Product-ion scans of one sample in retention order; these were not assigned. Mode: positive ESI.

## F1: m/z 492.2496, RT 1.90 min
| m/z | rel. int. |
|---|---|
| 436.1728 | 100 |
| 229.0018 | 35 |
| 435.1707 | 22 |
| 183.0423 | 11 |
| 230.0055 | 8 |
| 165.0323 | 5 |
| 377.0903 | 5 |
| 475.2037 | 5 |
| 379.1041 | 3 |
| 380.1049 | 3 |
| 184.0457 | 3 |
| 147.0215 | 3 |
| 117.0106 | 3 |
| 433.1580 | 3 |

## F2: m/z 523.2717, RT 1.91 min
| m/z | rel. int. |
|---|---|
| 184.0734 | 100 |
| 523.2651 | 62 |
| 505.3476 | 55 |
| 185.0764 | 28 |
| 104.1072 | 22 |
| 59.0631 | 12 |
| 340.2930 | 5 |
| 105.1096 | 5 |
| 124.9993 | 4 |
| 521.6956 | 4 |
| 86.0973 | 3 |
| 339.2896 | 3 |

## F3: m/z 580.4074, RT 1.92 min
| m/z | rel. int. |
|---|---|
| 522.3539 | 100 |
| 580.4068 | 17 |
| 301.1395 | 12 |
| 302.1432 | 10 |
| 184.0722 | 8 |
| 504.3446 | 5 |
| 518.2580 | 4 |
| 457.2052 | 3 |
| 459.2058 | 3 |
| 520.2566 | 2 |
| 104.1091 | 2 |

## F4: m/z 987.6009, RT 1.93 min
| m/z | rel. int. |
|---|---|
| 987.6042 | 100 |
| 480.3076 | 35 |
| 508.3014 | 20 |
| 367.2854 | 12 |
| 462.2969 | 5 |
| 339.2888 | 4 |

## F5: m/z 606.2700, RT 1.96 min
| m/z | rel. int. |
|---|---|
| 546.2486 | 100 |
| 606.2689 | 41 |
| 518.2535 | 35 |
| 457.2004 | 25 |
| 503.2084 | 15 |
| 444.2164 | 5 |
| 321.2057 | 4 |
| 524.2704 | 4 |
| 548.3666 | 3 |
| 532.3292 | 3 |
| 500.2530 | 2 |
| 440.2216 | 2 |
| 161.9617 | 2 |
| 548.2985 | 2 |

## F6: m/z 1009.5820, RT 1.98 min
| m/z | rel. int. |
|---|---|
| 1009.5930 | 100 |
| 502.2899 | 31 |
| 530.2842 | 26 |
| 459.2446 | 3 |
| 480.3061 | 2 |
| 487.2433 | 1 |
| 532.3324 | 1 |
| 512.3022 | 1 |
| 510.3426 | 1 |
| 655.1866 | 1 |
| 441.2254 | 1 |
| 655.1618 | 1 |

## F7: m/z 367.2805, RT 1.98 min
| m/z | rel. int. |
|---|---|
| 367.2825 | 100 |
| 88.1130 | 27 |
| 89.1169 | 12 |
| 322.3113 | 2 |
| 349.3178 | 2 |
| 301.1434 | 2 |
| 95.0843 | 1 |
| 69.0719 | 1 |
| 135.1141 | 1 |
| 88.0765 | 1 |
| 265.2565 | 1 |
| 151.1512 | 1 |
| 149.1294 | 1 |
| 83.0879 | 1 |
| 67.0663 | 1 |
| 322.3359 | 1 |
| 79.0546 | 1 |
| 55.0567 | 1 |

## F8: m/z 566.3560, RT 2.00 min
| m/z | rel. int. |
|---|---|
| 566.3550 | 100 |
| 367.2851 | 19 |
| 525.2253 | 14 |
| 508.3152 | 13 |
| 525.2470 | 12 |
| 549.2782 | 11 |
| 465.1801 | 11 |
| 508.3015 | 10 |
| 506.3632 | 7 |
| 119.0894 | 6 |
| 133.0661 | 6 |
| 429.1842 | 6 |
| 508.3461 | 4 |
| 465.2150 | 4 |
| 59.0620 | 4 |
| 409.1297 | 4 |
| 259.0266 | 3 |
| 377.1030 | 3 |

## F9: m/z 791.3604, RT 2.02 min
| m/z | rel. int. |
|---|---|
| 606.5524 | 100 |
| 513.2105 | 89 |
| 457.1496 | 83 |
| 791.3657 | 63 |
| 605.5496 | 9 |
| 282.2759 | 7 |
| 532.3483 | 5 |
| 283.2831 | 5 |
| 533.3273 | 4 |
| 300.2901 | 4 |
| 436.1582 | 4 |
| 511.3604 | 3 |
| 532.3266 | 3 |
| 553.2597 | 3 |
| 301.2880 | 2 |
| 605.5717 | 2 |

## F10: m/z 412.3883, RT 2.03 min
| m/z | rel. int. |
|---|---|
| 412.3900 | 100 |
| 59.0625 | 27 |
| 88.1151 | 5 |
| 377.2986 | 3 |
| 308.3156 | 3 |
| 135.0740 | 2 |
| 395.3106 | 2 |
| 133.0650 | 1 |
| 165.1637 | 1 |
| 134.0703 | 1 |
| 395.3794 | 1 |
| 371.1716 | 1 |

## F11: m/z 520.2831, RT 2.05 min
| m/z | rel. int. |
|---|---|
| 503.2532 | 100 |
| 447.1937 | 35 |
| 313.1217 | 16 |
| 369.1812 | 3 |
| 227.0492 | 2 |
| 283.1081 | 2 |

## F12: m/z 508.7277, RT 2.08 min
| m/z | rel. int. |
|---|---|
| 367.2831 | 100 |
| 491.2144 | 8 |
| 368.2887 | 8 |
| 88.1122 | 6 |
| 453.1278 | 5 |
| 435.1591 | 5 |
| 379.0963 | 5 |
| 378.0921 | 4 |
| 308.2961 | 3 |
| 104.1064 | 3 |

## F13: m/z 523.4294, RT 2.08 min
| m/z | rel. int. |
|---|---|
| 523.4238 | 100 |
| 184.0735 | 42 |
| 59.0624 | 14 |
| 185.0763 | 14 |
| 505.3675 | 13 |
| 505.3341 | 10 |
| 506.2693 | 9 |
| 104.1047 | 7 |
| 467.1624 | 6 |
| 463.3964 | 3 |
| 450.1992 | 3 |
| 436.1706 | 2 |
| 436.1855 | 2 |
| 340.2899 | 2 |
| 229.0021 | 2 |
| 214.0495 | 2 |

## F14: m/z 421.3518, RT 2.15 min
| m/z | rel. int. |
|---|---|
| 239.1479 | 100 |
| 421.3467 | 53 |
| 256.9977 | 15 |
| 89.0587 | 14 |
| 294.2275 | 13 |
| 404.2769 | 13 |
| 403.3268 | 12 |
| 240.9978 | 12 |
| 133.0833 | 12 |
| 361.2108 | 11 |
| 312.2379 | 8 |
| 404.3705 | 7 |
| 385.3067 | 7 |
| 378.3557 | 7 |
| 159.1107 | 7 |
| 262.9807 | 6 |
| 143.1167 | 5 |
| 386.3394 | 5 |

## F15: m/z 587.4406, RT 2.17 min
| m/z | rel. int. |
|---|---|
| 531.1288 | 100 |
| 441.2115 | 81 |
| 526.1935 | 57 |
| 525.2586 | 49 |
| 526.1733 | 44 |
| 502.2640 | 35 |
| 524.2267 | 31 |
| 363.2814 | 28 |
| 530.2612 | 24 |
| 59.0624 | 23 |
| 99.0909 | 20 |
| 447.2285 | 20 |
| 524.2525 | 19 |
| 301.1479 | 16 |
| 527.2456 | 14 |
| 471.0938 | 13 |
| 530.2753 | 11 |
| 527.1144 | 11 |

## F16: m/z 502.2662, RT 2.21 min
| m/z | rel. int. |
|---|---|
| 502.2681 | 100 |
| 441.2061 | 15 |
| 459.2332 | 5 |
| 443.2535 | 2 |
| 161.9638 | 2 |
| 485.2185 | 1 |
| 235.9965 | 1 |
| 459.2598 | 1 |
| 88.1127 | 1 |
| 485.3394 | 1 |
| 359.2180 | 1 |
| 467.3753 | 1 |
| 485.3624 | 1 |
| 361.2754 | 1 |
| 379.2654 | 1 |

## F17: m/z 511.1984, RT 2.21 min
| m/z | rel. int. |
|---|---|
| 511.1976 | 100 |
| 455.1341 | 28 |
| 184.0729 | 14 |
| 493.3468 | 8 |
| 185.0752 | 3 |
| 104.1064 | 3 |
| 105.1114 | 1 |
| 125.0010 | 1 |
| 86.0965 | 1 |
| 509.5712 | 1 |

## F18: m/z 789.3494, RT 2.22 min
| m/z | rel. int. |
|---|---|
| 511.1946 | 100 |
| 789.3444 | 68 |
| 455.1394 | 13 |
| 301.1410 | 11 |
| 604.5348 | 9 |
| 532.3285 | 2 |

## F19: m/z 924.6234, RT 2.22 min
| m/z | rel. int. |
|---|---|
| 394.3521 | 100 |
| 377.3233 | 58 |
| 924.6110 | 47 |
| 195.1216 | 22 |
| 531.2726 | 5 |
| 486.2948 | 5 |
| 435.3739 | 4 |
| 553.2457 | 3 |
| 510.3581 | 3 |
| 554.2696 | 2 |

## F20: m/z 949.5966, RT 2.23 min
| m/z | rel. int. |
|---|---|
| 949.5933 | 100 |
| 486.2943 | 93 |
| 443.2524 | 11 |
| 425.2461 | 2 |

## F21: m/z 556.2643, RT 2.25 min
| m/z | rel. int. |
|---|---|
| 556.2671 | 100 |
| 415.3200 | 5 |
| 371.2292 | 3 |
| 538.3232 | 3 |
| 133.0856 | 1 |
| 538.3422 | 1 |
| 327.2032 | 1 |
| 539.3246 | 1 |
| 422.1906 | 1 |
| 539.4229 | 1 |
| 498.2866 | 1 |
| 521.4235 | 1 |
| 411.1656 | 1 |
| 177.1137 | 1 |
| 371.2502 | 1 |
| 538.3690 | 1 |
| 515.1834 | 1 |

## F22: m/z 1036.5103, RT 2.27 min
| m/z | rel. int. |
|---|---|
| 531.2720 | 100 |
| 548.3022 | 65 |
| 1036.5138 | 57 |
| 780.4850 | 48 |
| 506.3647 | 41 |
| 719.3580 | 28 |
| 975.6187 | 19 |
| 976.5293 | 18 |
| 719.3958 | 16 |
| 780.3902 | 14 |
| 975.6550 | 14 |
| 532.3135 | 12 |
| 780.4563 | 10 |
| 1018.5421 | 9 |
| 487.2437 | 8 |
| 546.3544 | 8 |
| 999.6658 | 7 |
| 975.7059 | 7 |

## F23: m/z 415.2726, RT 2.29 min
| m/z | rel. int. |
|---|---|
| 295.1948 | 100 |
| 355.2180 | 18 |
| 119.0859 | 12 |
| 355.2496 | 6 |
| 313.2070 | 6 |

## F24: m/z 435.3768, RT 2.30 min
| m/z | rel. int. |
|---|---|
| 435.3752 | 100 |
| 229.0027 | 35 |
| 377.1964 | 23 |
| 183.0411 | 18 |
| 59.0635 | 15 |
| 165.0328 | 9 |
| 379.1155 | 9 |
| 147.0212 | 7 |
| 417.1577 | 7 |
| 159.0184 | 7 |
| 135.0193 | 6 |
| 400.3212 | 4 |
| 433.8092 | 3 |
| 379.0884 | 2 |
| 418.2837 | 2 |
| 393.1414 | 2 |
| 80.9503 | 1 |
| 117.0108 | 1 |

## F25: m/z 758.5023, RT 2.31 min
| m/z | rel. int. |
|---|---|
| 758.5034 | 100 |
| 502.2577 | 93 |
| 441.2097 | 39 |
| 459.2225 | 4 |

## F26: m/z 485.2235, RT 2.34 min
| m/z | rel. int. |
|---|---|
| 485.2220 | 100 |
| 429.1591 | 32 |
| 223.0525 | 12 |
| 279.1122 | 7 |
| 271.2104 | 5 |
| 324.3243 | 4 |
| 297.1245 | 3 |
| 335.1804 | 3 |
| 373.1039 | 3 |
| 373.0878 | 2 |
| 427.3859 | 2 |
| 241.0571 | 2 |
| 215.1422 | 2 |
| 361.1104 | 2 |
| 267.1188 | 2 |
| 241.1991 | 2 |
| 159.0785 | 1 |
| 151.0518 | 1 |

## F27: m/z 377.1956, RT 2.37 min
| m/z | rel. int. |
|---|---|
| 377.2003 | 100 |
| 256.9666 | 85 |
| 295.1946 | 64 |
| 261.0454 | 13 |
| 336.2022 | 10 |
| 274.9716 | 9 |
| 235.0616 | 9 |
| 317.0299 | 8 |
| 217.0508 | 7 |
| 316.9800 | 5 |
| 316.9901 | 5 |
| 336.2182 | 5 |
| 317.1936 | 4 |
| 160.9866 | 3 |
| 137.0580 | 3 |
| 123.1128 | 3 |
| 196.9129 | 2 |
| 195.1227 | 2 |

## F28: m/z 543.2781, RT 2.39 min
| m/z | rel. int. |
|---|---|
| 543.2766 | 100 |
| 329.2061 | 15 |
| 59.0627 | 14 |
| 328.2055 | 6 |
| 330.2105 | 5 |
| 526.4127 | 4 |
| 134.0864 | 4 |
| 499.1910 | 3 |
| 508.3492 | 3 |
| 417.1946 | 2 |
| 89.0618 | 2 |
| 526.4386 | 2 |
| 133.0851 | 2 |
| 525.1797 | 1 |
| 330.1840 | 1 |
| 327.2144 | 1 |
| 525.4238 | 1 |
| 499.1748 | 1 |

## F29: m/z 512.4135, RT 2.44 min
| m/z | rel. int. |
|---|---|
| 512.4116 | 100 |
| 327.2012 | 25 |
| 469.2664 | 18 |
| 495.3946 | 7 |
| 184.0725 | 6 |
| 133.0856 | 5 |
| 185.0751 | 5 |
| 494.3617 | 4 |
| 177.1099 | 3 |
| 477.2420 | 3 |
| 332.1449 | 3 |
| 410.3548 | 3 |
| 236.1493 | 3 |
| 89.0601 | 3 |
| 494.3392 | 3 |
| 333.1507 | 3 |
| 477.3866 | 3 |
| 510.7923 | 2 |

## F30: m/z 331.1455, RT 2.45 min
| m/z | rel. int. |
|---|---|
| 331.1462 | 100 |
| 235.1489 | 85 |
| 220.1248 | 78 |
| 205.0995 | 13 |
| 251.1451 | 10 |
| 234.1419 | 9 |
| 313.1421 | 8 |
| 314.1561 | 7 |
| 150.0253 | 5 |
| 225.0681 | 5 |
| 237.1662 | 5 |
| 91.0550 | 4 |
| 282.2526 | 4 |
| 221.0938 | 4 |
| 223.1529 | 3 |
| 147.0770 | 3 |
| 236.1155 | 3 |
| 281.1153 | 3 |

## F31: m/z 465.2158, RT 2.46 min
| m/z | rel. int. |
|---|---|
| 235.1469 | 100 |
| 331.1448 | 86 |
| 220.1262 | 31 |
| 293.3012 | 25 |
| 223.1472 | 22 |
| 311.3116 | 21 |
| 447.3105 | 18 |
| 237.1664 | 16 |
| 313.1364 | 11 |
| 281.1132 | 9 |
| 225.0675 | 8 |
| 251.1365 | 8 |
| 197.0687 | 7 |
| 119.0851 | 6 |
| 331.1748 | 6 |
| 292.3089 | 5 |
| 301.1493 | 5 |
| 339.0034 | 5 |

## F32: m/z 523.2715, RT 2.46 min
| m/z | rel. int. |
|---|---|
| 523.2679 | 100 |
| 59.0634 | 11 |
| 403.2097 | 7 |
| 463.2245 | 5 |
| 184.0716 | 5 |
| 331.1477 | 3 |
| 235.1538 | 2 |
| 505.3434 | 1 |
| 88.1121 | 1 |
| 403.2295 | 1 |
| 185.0737 | 1 |
| 463.2677 | 1 |
| 380.0954 | 1 |
| 327.2148 | 1 |
| 463.1629 | 1 |
| 463.1872 | 1 |
| 436.3938 | 1 |

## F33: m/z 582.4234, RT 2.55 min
| m/z | rel. int. |
|---|---|
| 524.3705 | 100 |
| 582.4226 | 13 |
| 526.1721 | 7 |
| 565.2543 | 7 |
| 470.1259 | 6 |
| 184.0719 | 6 |
| 525.1705 | 5 |
| 526.1922 | 4 |
| 461.2276 | 4 |
| 337.0307 | 3 |
| 338.0240 | 3 |
| 394.0909 | 3 |
| 522.2621 | 3 |
| 506.3570 | 3 |
| 219.1737 | 2 |
| 469.1107 | 2 |

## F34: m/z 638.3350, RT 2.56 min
| m/z | rel. int. |
|---|---|
| 582.2444 | 100 |
| 526.1803 | 25 |
| 581.2358 | 20 |
| 621.3060 | 11 |
| 525.1765 | 9 |
| 337.0209 | 6 |
| 393.0846 | 6 |
| 394.0906 | 4 |
| 470.1199 | 4 |
| 338.0255 | 3 |
| 469.1149 | 3 |

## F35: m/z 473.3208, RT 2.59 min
| m/z | rel. int. |
|---|---|
| 473.3222 | 100 |
| 59.0636 | 6 |
| 293.2296 | 1 |
| 85.0292 | 1 |
| 353.2433 | 1 |
| 413.2664 | 1 |
| 315.2176 | 1 |
| 145.0455 | 1 |
| 396.2994 | 1 |

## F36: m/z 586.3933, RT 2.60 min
| m/z | rel. int. |
|---|---|
| 445.3296 | 100 |
| 220.1766 | 36 |
| 221.1812 | 22 |
| 219.1737 | 20 |
| 526.3201 | 7 |
| 222.1815 | 6 |
| 526.2869 | 4 |
| 386.3557 | 4 |
| 467.2599 | 3 |
| 203.1394 | 2 |
| 525.2332 | 2 |

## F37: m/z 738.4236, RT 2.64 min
| m/z | rel. int. |
|---|---|
| 738.4204 | 100 |
| 637.3033 | 21 |
| 102.1279 | 20 |
| 581.2433 | 9 |
| 102.0911 | 2 |
| 525.1772 | 2 |
| 659.2822 | 1 |
| 736.0458 | 1 |
| 623.4917 | 1 |

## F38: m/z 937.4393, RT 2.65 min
| m/z | rel. int. |
|---|---|
| 937.4382 | 100 |
| 659.2870 | 88 |
| 301.1405 | 36 |

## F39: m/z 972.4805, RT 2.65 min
| m/z | rel. int. |
|---|---|
| 637.3048 | 100 |
| 654.3312 | 37 |
| 972.4782 | 35 |
| 581.2426 | 14 |
| 638.3062 | 8 |
| 655.3326 | 3 |

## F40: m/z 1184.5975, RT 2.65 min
| m/z | rel. int. |
|---|---|
| 531.2740 | 100 |
| 1184.5974 | 55 |
| 548.2992 | 16 |
| 637.3033 | 6 |
| 397.1992 | 5 |
| 411.1826 | 2 |
| 654.3341 | 2 |

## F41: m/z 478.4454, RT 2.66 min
| m/z | rel. int. |
|---|---|
| 478.4431 | 100 |
| 88.1112 | 82 |
| 306.3112 | 17 |
| 460.3195 | 13 |
| 324.3219 | 9 |
| 167.9950 | 6 |
| 436.1604 | 5 |
| 404.2914 | 4 |
| 306.3271 | 3 |
| 460.3375 | 3 |
| 443.3169 | 3 |
| 460.2893 | 2 |
| 418.1969 | 2 |

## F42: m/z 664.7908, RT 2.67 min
| m/z | rel. int. |
|---|---|
| 637.3045 | 100 |
| 654.3347 | 42 |
| 549.4822 | 23 |
| 581.2193 | 18 |
| 581.2563 | 6 |
| 549.5025 | 6 |
| 525.1628 | 5 |
| 184.0674 | 5 |
| 654.3763 | 4 |
| 581.2735 | 2 |

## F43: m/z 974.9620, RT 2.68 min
| m/z | rel. int. |
|---|---|
| 637.3047 | 100 |
| 974.9566 | 94 |
| 659.2871 | 71 |
| 654.3329 | 24 |
| 638.3049 | 14 |
| 581.2414 | 11 |
| 639.3112 | 6 |
| 966.4426 | 5 |
| 660.2955 | 5 |
| 655.3341 | 3 |
| 640.3099 | 2 |

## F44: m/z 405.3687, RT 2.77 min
| m/z | rel. int. |
|---|---|
| 405.3679 | 100 |
| 59.0630 | 25 |
| 364.1946 | 3 |
| 388.3172 | 3 |
| 387.3269 | 2 |
| 370.3159 | 1 |
| 301.1459 | 1 |
| 149.0219 | 1 |
| 359.3075 | 1 |
| 322.1245 | 1 |
| 224.0644 | 1 |
| 345.0785 | 1 |
| 345.1336 | 1 |
| 345.2070 | 1 |
| 303.2130 | 1 |
| 280.1988 | 1 |

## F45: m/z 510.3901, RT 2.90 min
| m/z | rel. int. |
|---|---|
| 510.3847 | 100 |
| 449.2394 | 20 |
| 184.0733 | 6 |
| 104.1063 | 4 |
| 167.9792 | 3 |
| 492.3425 | 2 |
| 283.1743 | 2 |
| 467.2544 | 1 |
| 493.4073 | 1 |
| 125.0006 | 1 |
| 508.6737 | 1 |
| 133.0843 | 1 |

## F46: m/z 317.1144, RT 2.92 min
| m/z | rel. int. |
|---|---|
| 317.1158 | 100 |
| 256.9635 | 13 |
| 256.9798 | 3 |
| 214.9529 | 3 |
| 282.2519 | 3 |
| 88.1125 | 2 |
| 59.0648 | 2 |
| 102.0933 | 2 |
| 147.0827 | 2 |
| 163.0708 | 1 |
| 128.9518 | 1 |
| 256.9878 | 1 |
| 264.2350 | 1 |
| 98.9749 | 1 |

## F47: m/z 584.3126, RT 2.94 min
| m/z | rel. int. |
|---|---|
| 584.3126 | 100 |
| 539.2567 | 68 |
| 159.0800 | 13 |
| 483.1944 | 8 |
| 526.2615 | 5 |
| 175.0154 | 3 |
| 231.0807 | 3 |
| 219.1720 | 3 |
| 253.1283 | 2 |
| 524.2573 | 2 |
| 371.2326 | 2 |

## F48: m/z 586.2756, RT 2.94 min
| m/z | rel. int. |
|---|---|
| 586.2814 | 100 |
| 525.2290 | 84 |
| 526.2582 | 55 |
| 243.9642 | 13 |
| 569.3477 | 7 |
| 488.3193 | 6 |
| 541.2512 | 5 |
| 569.3846 | 3 |
| 540.2675 | 3 |
| 528.2994 | 3 |
| 541.2725 | 2 |
| 119.0848 | 2 |
| 445.2777 | 2 |
| 541.3530 | 2 |

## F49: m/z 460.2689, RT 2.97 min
| m/z | rel. int. |
|---|---|
| 460.2698 | 100 |
| 415.2157 | 61 |
| 119.0852 | 29 |
| 195.1401 | 18 |
| 425.3083 | 14 |
| 302.1444 | 14 |
| 135.0795 | 12 |
| 281.1368 | 11 |
| 425.3321 | 5 |
| 443.3382 | 5 |
| 383.2678 | 5 |
| 425.2370 | 4 |
| 301.1391 | 4 |
| 167.1396 | 3 |
| 109.1075 | 2 |
| 387.2375 | 2 |

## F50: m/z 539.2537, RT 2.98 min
| m/z | rel. int. |
|---|---|
| 539.2541 | 100 |
| 159.0799 | 19 |
| 483.1958 | 9 |
| 184.0738 | 6 |
| 231.0784 | 5 |
| 175.0149 | 5 |
| 521.3802 | 5 |
| 253.1210 | 4 |
| 131.0844 | 3 |
| 107.0497 | 3 |
| 185.0784 | 2 |
| 521.3943 | 2 |
| 104.1086 | 1 |
| 261.0992 | 1 |
| 131.0518 | 1 |
| 166.0676 | 1 |
| 141.0733 | 1 |
| 147.0777 | 1 |

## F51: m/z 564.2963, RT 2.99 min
| m/z | rel. int. |
|---|---|
| 504.2769 | 100 |
| 564.2990 | 53 |
| 443.2245 | 52 |
| 461.2316 | 5 |
| 161.9618 | 3 |
| 309.2812 | 2 |
| 235.9970 | 2 |

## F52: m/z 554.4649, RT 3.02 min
| m/z | rel. int. |
|---|---|
| 371.1002 | 100 |
| 554.4621 | 67 |
| 355.0700 | 63 |
| 223.0634 | 23 |
| 537.4355 | 21 |
| 281.0507 | 19 |
| 266.9978 | 17 |
| 420.1864 | 16 |
| 537.1512 | 10 |
| 207.0309 | 8 |
| 297.0826 | 4 |
| 519.1385 | 4 |
| 341.0168 | 4 |
| 419.1762 | 3 |

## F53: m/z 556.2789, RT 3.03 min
| m/z | rel. int. |
|---|---|
| 539.2540 | 100 |
| 373.0980 | 60 |
| 357.0682 | 38 |
| 371.0988 | 22 |
| 371.2277 | 18 |
| 372.1013 | 17 |
| 355.0653 | 14 |
| 223.0643 | 12 |
| 159.0801 | 11 |
| 283.0500 | 9 |
| 539.4232 | 9 |
| 225.0600 | 9 |
| 539.1431 | 9 |
| 356.0738 | 8 |
| 268.9976 | 7 |
| 483.1888 | 6 |
| 266.9985 | 6 |
| 281.0471 | 5 |

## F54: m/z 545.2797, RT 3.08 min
| m/z | rel. int. |
|---|---|
| 435.1685 | 100 |
| 545.2768 | 56 |
| 229.0016 | 29 |
| 183.0408 | 11 |
| 379.1060 | 9 |
| 165.0310 | 3 |

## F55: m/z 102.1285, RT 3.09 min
| m/z | rel. int. |
|---|---|
| 60.0467 | 100 |
| 102.1274 | 71 |
| 60.0830 | 29 |
| 84.0815 | 3 |

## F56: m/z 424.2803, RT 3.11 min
| m/z | rel. int. |
|---|---|
| 323.2238 | 100 |
| 424.2828 | 70 |
| 237.1462 | 19 |
| 239.1485 | 12 |
| 383.2431 | 12 |
| 308.2953 | 9 |
| 383.2715 | 7 |
| 341.2357 | 7 |
| 266.1525 | 6 |
| 407.3425 | 6 |
| 407.3250 | 5 |
| 364.2478 | 5 |
| 133.0836 | 4 |
| 174.1518 | 3 |
| 177.1128 | 3 |
| 389.3308 | 3 |
| 364.2619 | 2 |
| 422.2555 | 2 |

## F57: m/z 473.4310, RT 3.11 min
| m/z | rel. int. |
|---|---|
| 59.0625 | 100 |
| 88.1129 | 93 |
| 413.2605 | 15 |
| 301.1501 | 10 |
| 195.1091 | 7 |
| 471.7706 | 5 |
| 420.2261 | 5 |
| 88.0805 | 5 |
| 309.2054 | 4 |

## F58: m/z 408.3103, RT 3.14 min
| m/z | rel. int. |
|---|---|
| 408.3063 | 100 |
| 149.0236 | 71 |
| 391.2814 | 64 |
| 250.1760 | 60 |
| 221.1734 | 40 |
| 391.3519 | 16 |
| 266.1660 | 13 |
| 279.1602 | 13 |
| 167.0318 | 11 |
| 367.2899 | 10 |
| 406.2924 | 10 |
| 222.1857 | 10 |
| 81.0198 | 9 |
| 195.1212 | 8 |
| 362.3064 | 7 |
| 261.1398 | 7 |
| 307.2383 | 7 |
| 113.1348 | 5 |

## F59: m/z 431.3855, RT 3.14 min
| m/z | rel. int. |
|---|---|
| 431.3898 | 100 |
| 312.2947 | 20 |
| 59.0643 | 13 |
| 330.2417 | 11 |
| 228.1922 | 9 |
| 385.3284 | 8 |
| 311.2950 | 8 |
| 415.1983 | 7 |
| 390.2451 | 7 |
| 414.3000 | 5 |
| 283.1166 | 4 |
| 244.1969 | 4 |
| 179.0444 | 3 |
| 225.0180 | 3 |
| 180.1771 | 2 |
| 153.0735 | 2 |
| 153.1119 | 2 |
| 161.0337 | 2 |

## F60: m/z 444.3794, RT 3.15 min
| m/z | rel. int. |
|---|---|
| 444.3796 | 100 |
| 324.2284 | 42 |
| 310.2143 | 33 |
| 59.0625 | 28 |
| 323.2270 | 14 |
| 384.2491 | 13 |
| 309.2102 | 10 |
| 427.3744 | 4 |
| 384.2830 | 4 |
| 341.2328 | 3 |
| 185.1176 | 3 |
| 377.3356 | 2 |
| 342.2359 | 2 |
| 395.3205 | 2 |
| 409.3893 | 2 |
| 100.1143 | 2 |
| 383.2284 | 2 |
| 363.3052 | 2 |

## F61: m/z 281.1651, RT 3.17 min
| m/z | rel. int. |
|---|---|
| 151.0283 | 100 |
| 150.0259 | 83 |
| 149.0230 | 65 |
| 281.1654 | 24 |
| 207.0914 | 21 |
| 206.0904 | 9 |
| 121.0281 | 5 |
| 122.0314 | 4 |
| 205.0857 | 4 |
| 123.0334 | 3 |
| 93.0356 | 2 |

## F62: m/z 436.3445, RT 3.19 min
| m/z | rel. int. |
|---|---|
| 436.3471 | 100 |
| 149.0230 | 55 |
| 391.2859 | 55 |
| 377.1335 | 21 |
| 279.1547 | 20 |
| 395.1145 | 12 |
| 261.0394 | 11 |
| 418.3506 | 10 |
| 419.3142 | 9 |
| 184.0712 | 8 |
| 165.0330 | 8 |
| 419.3451 | 7 |
| 395.3081 | 7 |
| 167.0346 | 6 |
| 127.0144 | 5 |
| 401.3333 | 3 |
| 365.3095 | 3 |
| 251.2510 | 3 |

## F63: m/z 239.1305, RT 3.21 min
| m/z | rel. int. |
|---|---|
| 163.0735 | 100 |
| 105.0336 | 31 |
| 221.1483 | 18 |
| 155.0494 | 17 |
| 77.0352 | 15 |
| 222.1665 | 15 |
| 197.1273 | 14 |
| 148.0855 | 10 |
| 138.0424 | 9 |
| 127.0473 | 9 |
| 117.0935 | 6 |
| 55.0212 | 6 |
| 59.0568 | 5 |
| 59.0687 | 5 |
| 127.0871 | 4 |
| 59.0518 | 4 |
| 197.1441 | 3 |

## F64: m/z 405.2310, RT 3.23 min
| m/z | rel. int. |
|---|---|
| 323.2244 | 100 |
| 364.2534 | 11 |
| 345.2170 | 9 |
| 341.2359 | 5 |
| 387.3504 | 2 |

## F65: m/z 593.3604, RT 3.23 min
| m/z | rel. int. |
|---|---|
| 593.3657 | 100 |
| 363.1711 | 19 |
| 419.2316 | 14 |
| 475.2910 | 11 |
| 307.1132 | 9 |
| 576.3478 | 4 |
| 533.2051 | 3 |
| 575.3792 | 2 |
| 251.0444 | 2 |
| 463.3531 | 2 |
| 575.4158 | 1 |
| 463.3327 | 1 |
| 392.3051 | 1 |
| 308.2769 | 1 |
| 533.3273 | 1 |
| 419.3250 | 1 |
| 201.1155 | 1 |

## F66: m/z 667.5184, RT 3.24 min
| m/z | rel. int. |
|---|---|
| 667.5164 | 100 |
| 607.4935 | 16 |
| 309.2083 | 15 |
| 323.2237 | 11 |
| 383.2435 | 3 |
| 341.2339 | 1 |
| 327.2208 | 1 |

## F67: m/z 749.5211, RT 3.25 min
| m/z | rel. int. |
|---|---|
| 689.4933 | 100 |
| 749.5179 | 97 |
| 629.4761 | 39 |
| 465.2463 | 24 |
| 615.4626 | 14 |
| 405.2266 | 6 |
| 367.2802 | 5 |
| 437.2705 | 3 |
| 719.5779 | 3 |
| 707.5035 | 3 |

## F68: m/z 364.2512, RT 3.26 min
| m/z | rel. int. |
|---|---|
| 329.2955 | 100 |
| 323.2266 | 70 |
| 347.3055 | 67 |
| 255.2581 | 12 |
| 328.2958 | 10 |
| 327.2899 | 8 |
| 254.2551 | 8 |
| 253.2550 | 7 |
| 364.2527 | 6 |
| 346.3031 | 4 |
| 341.2369 | 4 |
| 273.2660 | 3 |
| 57.0727 | 3 |
| 95.0862 | 2 |
| 81.0722 | 2 |
| 127.1402 | 2 |

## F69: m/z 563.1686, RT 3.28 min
| m/z | rel. int. |
|---|---|
| 563.1712 | 100 |
| 533.1592 | 15 |
| 117.0074 | 9 |
| 503.1991 | 4 |
| 443.1724 | 4 |
| 503.1795 | 3 |
| 383.2435 | 2 |
| 285.1592 | 2 |
| 443.2491 | 2 |
| 285.1801 | 2 |
| 561.3555 | 1 |
| 309.2061 | 1 |
| 323.2352 | 1 |
| 443.1585 | 1 |
| 75.0005 | 1 |
| 123.0455 | 1 |
| 546.2753 | 1 |

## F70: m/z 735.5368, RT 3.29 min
| m/z | rel. int. |
|---|---|
| 675.5063 | 100 |
| 184.0744 | 73 |
| 408.3121 | 62 |
| 615.5142 | 48 |
| 429.2405 | 48 |
| 250.1724 | 33 |
| 451.2619 | 18 |
| 733.2245 | 15 |
| 675.4067 | 14 |
| 266.1746 | 14 |
| 185.0928 | 8 |
| 550.4258 | 7 |

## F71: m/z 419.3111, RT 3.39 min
| m/z | rel. int. |
|---|---|
| 419.3080 | 100 |
| 149.0208 | 84 |
| 402.3402 | 36 |
| 127.1457 | 27 |
| 378.1937 | 22 |
| 71.0891 | 15 |
| 275.1624 | 13 |
| 85.1020 | 13 |
| 59.0635 | 12 |
| 57.0709 | 11 |
| 293.1772 | 11 |
| 384.2535 | 10 |
| 384.3393 | 10 |
| 301.1481 | 8 |
| 155.0048 | 8 |
| 141.1262 | 8 |
| 133.0641 | 7 |
| 402.3723 | 6 |

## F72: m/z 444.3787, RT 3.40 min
| m/z | rel. int. |
|---|---|
| 444.3773 | 100 |
| 59.0626 | 24 |
| 324.2203 | 7 |
| 427.3700 | 4 |
| 311.2881 | 3 |
| 324.2398 | 2 |
| 323.2268 | 2 |
| 409.3611 | 2 |
| 386.2574 | 2 |
| 88.1134 | 1 |
| 384.2561 | 1 |
| 384.2355 | 1 |
| 185.1200 | 1 |
| 325.3168 | 1 |
| 309.2065 | 1 |
| 102.1287 | 1 |
| 426.2520 | 1 |
| 426.3481 | 1 |

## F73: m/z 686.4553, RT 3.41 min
| m/z | rel. int. |
|---|---|
| 391.2822 | 100 |
| 279.1600 | 28 |
| 149.0230 | 23 |
| 686.4634 | 13 |
| 205.0867 | 9 |
| 167.0340 | 6 |
| 408.3076 | 5 |
| 261.1472 | 4 |
| 113.1324 | 2 |

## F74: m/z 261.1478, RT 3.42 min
| m/z | rel. int. |
|---|---|
| 98.9754 | 100 |
| 160.0318 | 98 |
| 140.0021 | 42 |
| 141.0017 | 34 |
| 159.0436 | 26 |
| 99.9798 | 24 |
| 159.9967 | 17 |
| 158.9948 | 14 |
| 142.0298 | 13 |
| 200.0569 | 12 |
| 159.0323 | 10 |
| 201.0273 | 8 |
| 111.0387 | 6 |
| 59.0654 | 4 |
| 200.9283 | 4 |

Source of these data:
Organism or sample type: Mus musculus
Study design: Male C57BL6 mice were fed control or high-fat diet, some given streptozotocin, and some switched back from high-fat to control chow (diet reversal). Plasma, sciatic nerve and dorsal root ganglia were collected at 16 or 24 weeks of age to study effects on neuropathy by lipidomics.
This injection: material: sciatic nerve; treatment: high-fat diet, diet reversed to control; strain: C57BL/6; time: 24 weeks of age
Study: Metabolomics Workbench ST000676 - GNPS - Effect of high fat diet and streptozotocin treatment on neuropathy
